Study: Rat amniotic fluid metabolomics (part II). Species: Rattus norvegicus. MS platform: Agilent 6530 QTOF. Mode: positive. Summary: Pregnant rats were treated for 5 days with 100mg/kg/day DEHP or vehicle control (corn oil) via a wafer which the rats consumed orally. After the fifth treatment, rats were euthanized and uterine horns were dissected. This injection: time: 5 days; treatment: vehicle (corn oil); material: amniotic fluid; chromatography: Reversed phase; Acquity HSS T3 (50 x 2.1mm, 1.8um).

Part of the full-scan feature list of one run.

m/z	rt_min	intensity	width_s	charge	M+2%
853.721	25.28	2.0e3	28	-	-
229.944	25.29	2.3e3	46	-	-
669.558	25.30	4.9e3	35	-	-
397.383	25.30	4.3e3	5	1	-
309.212	25.30	2.3e3	4	-	-
393.781	25.30	1.9e3	8	-	-
714.588	25.31	4.2e3	14	1	-
601.480	25.31	2.0e3	4	-	-
401.765	25.32	2.9e3	6	2	-
728.557	25.32	2.5e3	6	1	-
778.574	25.32	2.9e3	22	1	-
305.021	25.32	2.3e3	4	-	-
170.991	25.32	1.9e3	9	-	-
834.597	25.33	8.8e3	5	-	-
167.062	25.33	4.9e3	5	-	-
833.585	25.33	1.9e3	9	-	-
812.616	25.34	6.0e3	9	1	23
835.617	25.34	4.8e3	4	1	39
813.615	25.34	3.1e3	6	1	-
818.607	25.34	2.4e3	6	1	-
780.621	25.34	2.0e3	3	-	-
858.606	25.35	2.8e3	3	1	-
816.586	25.35	2.2e3	6	-	-
399.296	25.36	9.3e3	7	2	-
774.544	25.36	3.8e3	6	1	-
590.546	25.36	2.6e3	4	1	-
794.598	25.36	2.1e3	8	1	81
395.757	25.37	9.0e3	5	2	-
425.785	25.37	5.1e3	10	2	-
100.962	25.37	2.2e3	29	-	-
765.379	25.37	8.3e3	5	1	53
392.761	25.37	8.2e3	4	-	-
790.406	25.37	4.1e3	4	1	29
776.424	25.37	2.1e3	4	1	-
796.611	25.37	1.9e3	6	1	-
437.790	25.37	1.9e3	5	-	-
371.719	25.38	9.1e3	5	2	-
694.498	25.38	8.7e3	5	-	-
393.273	25.38	4.5e3	3	-	-
722.525	25.38	4.0e3	6	1	28
